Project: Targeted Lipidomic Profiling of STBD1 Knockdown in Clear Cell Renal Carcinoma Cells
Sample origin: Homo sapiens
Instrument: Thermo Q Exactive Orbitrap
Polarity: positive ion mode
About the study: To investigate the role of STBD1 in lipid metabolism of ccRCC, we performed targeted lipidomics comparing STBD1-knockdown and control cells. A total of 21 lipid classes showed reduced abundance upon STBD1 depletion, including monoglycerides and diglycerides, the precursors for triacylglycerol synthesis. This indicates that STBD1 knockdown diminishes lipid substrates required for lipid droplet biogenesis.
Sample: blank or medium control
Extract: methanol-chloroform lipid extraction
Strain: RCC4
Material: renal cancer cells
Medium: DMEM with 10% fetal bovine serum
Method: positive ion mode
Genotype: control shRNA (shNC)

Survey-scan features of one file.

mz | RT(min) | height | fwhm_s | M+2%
536.5770 | 15.91 | 3.8e4 | 24 | -
314.2770 | 15.91 | 3.4e4 | 57 | -
934.7861 | 15.91 | 2.8e4 | 11 | -
562.4030 | 15.91 | 2.6e4 | 31 | -
465.4532 | 15.91 | 2.5e4 | 29 | -
257.1745 | 15.91 | 2.5e4 | 58 | -
300.2535 | 15.91 | 2.5e4 | 10 | -
1418.0076 | 15.91 | 2.4e4 | 10 | -
913.7266 | 15.91 | 2.3e4 | 11 | -
356.2792 | 15.91 | 2.3e4 | 24 | -
1096.9091 | 15.93 | 1.6e5 | 5 | -
815.6533 | 15.93 | 1.6e5 | 6 | -
1070.8942 | 15.93 | 1.5e5 | 13 | -
789.8534 | 15.93 | 7.9e4 | 6 | -
904.8329 | 15.93 | 6.4e4 | 8 | -
239.2248 | 15.93 | 6.1e4 | 185 | -
1461.0530 | 15.93 | 5.7e4 | 16 | -
1048.9127 | 15.93 | 5.3e4 | 6 | -
863.7893 | 15.93 | 5.0e4 | 13 | -
1444.0274 | 15.93 | 5.0e4 | 11 | -
890.8163 | 15.93 | 4.0e4 | 13 | -
524.4763 | 15.93 | 3.6e4 | 8 | -
1004.7771 | 15.93 | 3.4e4 | 16 | -
371.2430 | 15.93 | 2.6e4 | 47 | -
327.2890 | 15.93 | 2.3e4 | 16 | -
285.1697 | 15.93 | 2.3e4 | 10 | -
901.7258 | 15.96 | 4.2e5 | 13 | -
897.7739 | 15.96 | 3.3e5 | 13 | -
1377.3864 | 15.96 | 3.2e5 | 5 | -
1391.4017 | 15.96 | 1.8e5 | 5 | -
841.6693 | 15.96 | 1.5e5 | 8 | -
589.5195 | 15.96 | 8.3e4 | 15 | -
917.7007 | 15.96 | 6.0e4 | 19 | -
284.2947 | 15.96 | 5.1e4 | 35 | -
217.1067 | 15.96 | 4.2e4 | 39 | -
488.3950 | 15.96 | 4.1e4 | 52 | -
285.2059 | 15.96 | 4.1e4 | 21 | -
243.1227 | 15.96 | 4.0e4 | 42 | -
342.3085 | 15.96 | 3.2e4 | 26 | -
1466.0076 | 15.96 | 3.2e4 | 8 | -
211.1327 | 15.96 | 2.7e4 | 31 | -
280.2635 | 15.96 | 2.5e4 | 58 | -
513.4197 | 15.96 | 2.5e4 | 105 | -
213.1120 | 15.96 | 2.2e4 | 16 | -
868.6868 | 15.99 | 8.2e4 | 8 | -
867.6839 | 15.99 | 7.8e4 | 10 | -
313.2373 | 15.99 | 5.3e4 | 72 | -
930.7907 | 16.01 | 3.1e4 | 11 | -
330.2639 | 16.01 | 2.2e4 | 44 | -
369.3516 | 16.04 | 5.5e5 | 6 | -
746.8478 | 16.04 | 3.9e5 | 6 | -
648.7021 | 16.04 | 1.5e5 | 6 | -
910.7861 | 16.04 | 1.5e5 | 10 | -
884.7712 | 16.04 | 9.9e4 | 8 | -
736.5496 | 16.04 | 9.1e4 | 6 | -
425.1977 | 16.04 | 8.3e4 | 149 | -
956.8633 | 16.04 | 5.7e4 | 8 | -
916.8323 | 16.04 | 4.6e4 | 10 | -
942.8457 | 16.04 | 4.5e4 | 13 | -
930.8474 | 16.04 | 4.3e4 | 15 | -
941.7576 | 16.04 | 4.0e4 | 10 | -
311.2579 | 16.04 | 3.2e4 | 62 | -
896.7708 | 16.07 | 5.8e5 | 6 | -
874.9430 | 16.07 | 2.7e5 | 6 | -
1427.9941 | 16.07 | 1.7e5 | 8 | -
1432.0277 | 16.07 | 1.7e5 | 8 | 43
1423.0380 | 16.07 | 1.6e5 | 10 | 41
1449.0531 | 16.07 | 1.4e5 | 10 | 44
1454.0087 | 16.07 | 1.3e5 | 10 | -
893.7001 | 16.07 | 9.2e4 | 10 | -
889.7267 | 16.07 | 7.9e4 | 6 | -
915.7427 | 16.07 | 7.9e4 | 10 | -
300.1447 | 16.07 | 7.8e4 | 119 | -
1476.9946 | 16.07 | 7.5e4 | 10 | -
1523.9887 | 16.07 | 7.3e4 | 10 | 40
937.8049 | 16.07 | 7.2e4 | 10 | -
914.8181 | 16.07 | 6.1e4 | 8 | -
1497.9732 | 16.07 | 5.0e4 | 10 | -
483.4088 | 16.07 | 4.7e4 | 78 | -
459.2494 | 16.07 | 4.0e4 | 42 | -
267.2317 | 16.07 | 3.9e4 | 34 | -
377.3262 | 16.07 | 3.8e4 | 58 | -
471.4525 | 16.07 | 3.7e4 | 42 | -
297.2059 | 16.07 | 2.3e4 | 16 | -
953.7575 | 16.10 | 4.0e5 | 6 | -
782.7234 | 16.10 | 3.1e5 | 6 | -
1475.0683 | 16.10 | 2.8e5 | 10 | 37
1458.0436 | 16.10 | 2.7e5 | 10 | 52
1000.8336 | 16.10 | 2.6e5 | 6 | -
1480.0253 | 16.10 | 2.0e5 | 10 | 52
974.8174 | 16.10 | 2.0e5 | 15 | -
787.6792 | 16.10 | 1.7e5 | 8 | -
1406.0120 | 16.10 | 1.7e5 | 8 | 39
1005.7890 | 16.10 | 1.5e5 | 6 | -
943.7167 | 16.10 | 1.2e5 | 5 | -
979.7730 | 16.10 | 1.1e5 | 15 | -
1502.0072 | 16.10 | 1.1e5 | 10 | 46
964.8326 | 16.10 | 1.0e5 | 10 | -
512.4164 | 16.10 | 8.8e4 | 118 | -
1026.8496 | 16.10 | 8.4e4 | 6 | -
1449.9735 | 16.10 | 7.8e4 | 10 | -
1072.9087 | 16.10 | 6.8e4 | 11 | -
339.2894 | 16.10 | 6.8e4 | 14 | -
969.7318 | 16.10 | 6.4e4 | 6 | -
992.8566 | 16.10 | 6.1e4 | 8 | -
523.6012 | 16.10 | 5.8e4 | 81 | -
1006.8813 | 16.10 | 5.4e4 | 16 | -
963.8166 | 16.10 | 5.3e4 | 11 | -
962.8182 | 16.10 | 5.3e4 | 8 | -
237.2211 | 16.10 | 4.7e4 | 45 | -
1471.9573 | 16.10 | 4.6e4 | 11 | -
990.8457 | 16.10 | 3.6e4 | 13 | -
788.6165 | 16.10 | 3.3e4 | 8 | -
353.2677 | 16.10 | 2.8e4 | 80 | -
1397.0224 | 16.10 | 2.8e4 | 6 | -
813.6948 | 16.12 | 4.6e5 | 6 | 16
839.7103 | 16.12 | 3.9e5 | 8 | 20
815.7830 | 16.12 | 3.9e5 | 6 | -
454.2328 | 16.12 | 9.3e4 | 193 | -
223.1691 | 16.12 | 6.8e4 | 37 | -
516.3326 | 16.12 | 5.4e4 | 53 | -
694.5388 | 16.12 | 4.6e4 | 52 | -
279.1591 | 16.12 | 4.1e4 | 98 | -
280.2352 | 16.12 | 3.3e4 | 116 | -
485.4681 | 16.12 | 3.0e4 | 52 | -
262.1800 | 16.12 | 2.9e4 | 15 | -
304.2997 | 16.12 | 2.7e4 | 13 | -
555.5911 | 16.12 | 2.6e4 | 50 | -
233.1535 | 16.12 | 2.4e4 | 52 | -
563.5038 | 16.12 | 2.3e4 | 8 | -
1453.4028 | 16.15 | 3.3e5 | 5 | -
338.0926 | 16.15 | 1.1e5 | 193 | -
255.2317 | 16.15 | 7.3e4 | 62 | -
658.5106 | 16.15 | 5.0e4 | 106 | -
227.2003 | 16.15 | 4.5e4 | 37 | -
226.1800 | 16.15 | 4.1e4 | 83 | -
628.4996 | 16.15 | 3.1e4 | 146 | -
206.1903 | 16.15 | 2.7e4 | 13 | -
225.1848 | 16.15 | 2.3e4 | 18 | -
860.7705 | 16.17 | 3.6e5 | 9 | -
865.7260 | 16.17 | 2.2e5 | 8 | 23
298.2458 | 16.17 | 5.7e4 | 103 | -
372.3473 | 16.17 | 3.1e4 | 13 | -
721.4759 | 16.17 | 2.9e4 | 24 | -
955.7729 | 16.20 | 5.9e5 | 11 | -
946.7347 | 16.20 | 1.5e5 | 5 | -
891.7411 | 16.20 | 1.2e5 | 6 | -
256.2634 | 16.20 | 8.5e4 | 90 | -
920.7198 | 16.20 | 7.0e4 | 11 | -
252.2037 | 16.20 | 4.6e4 | 50 | -
886.7864 | 16.23 | 2.3e5 | 12 | -
887.7894 | 16.23 | 2.1e5 | 12 | -
812.7722 | 16.25 | 5.8e5 | 4 | -
976.8331 | 16.25 | 4.1e5 | 11 | -
230.2473 | 16.25 | 2.2e5 | 9 | -
981.7883 | 16.25 | 1.5e5 | 13 | -
270.2422 | 16.25 | 1.3e5 | 8 | -
385.2943 | 16.25 | 1.3e5 | 11 | -
551.5034 | 16.28 | 5.8e5 | 8 | -
1640.4805 | 16.28 | 3.9e5 | 5 | -
299.2579 | 16.28 | 3.9e5 | 6 | -
272.2578 | 16.28 | 2.6e5 | 13 | -
279.2317 | 16.28 | 2.5e5 | 75 | -
912.8012 | 16.28 | 2.1e5 | 16 | -
575.5035 | 16.30 | 5.4e5 | 9 | -
892.8317 | 16.30 | 4.8e5 | 6 | -
890.8174 | 16.30 | 3.1e5 | 9 | -
865.8048 | 16.30 | 3.0e5 | 6 | -
765.5783 | 16.30 | 2.6e5 | 329 | -
1002.8487 | 16.30 | 2.1e5 | 14 | -
584.4736 | 16.30 | 1.2e5 | 12 | -
496.4212 | 16.30 | 9.8e4 | 288 | -
265.2159 | 16.30 | 8.6e4 | 11 | -
488.3011 | 16.30 | 7.7e4 | 16 | -
938.8165 | 16.33 | 2.9e5 | 12 | -
916.8344 | 16.33 | 2.6e5 | 5 | -
895.7153 | 16.33 | 2.6e5 | 11 | -
958.8797 | 16.33 | 2.3e5 | 6 | -
1434.0445 | 16.33 | 1.7e5 | 6 | -
701.6719 | 16.33 | 1.5e5 | 5 | -
606.5537 | 16.33 | 1.4e5 | 14 | -
870.7041 | 16.33 | 1.2e5 | 5 | -
965.8357 | 16.33 | 1.2e5 | 12 | -
1451.0707 | 16.33 | 1.1e5 | 8 | -
1028.8649 | 16.36 | 1.7e5 | 6 | -
661.0745 | 16.36 | 1.3e5 | 6 | -
943.7730 | 16.36 | 8.8e4 | 6 | -
278.8929 | 16.36 | 5.5e4 | 13 | -
1458.0353 | 16.36 | 5.2e4 | 8 | -
1475.0685 | 16.36 | 4.8e4 | 11 | -
277.2160 | 16.36 | 4.6e4 | 13 | -
439.3817 | 16.36 | 4.2e4 | 13 | -
215.1276 | 16.36 | 3.8e4 | 11 | -
984.8945 | 16.38 | 1.1e5 | 8 | -
970.8778 | 16.38 | 9.1e4 | 8 | -
355.2841 | 16.38 | 6.5e4 | 13 | -
918.7601 | 16.38 | 5.0e4 | 6 | -
473.2648 | 16.41 | 9.0e4 | 7 | -
766.5809 | 16.41 | 7.7e4 | 29 | -
239.1488 | 16.41 | 7.0e4 | 8 | -
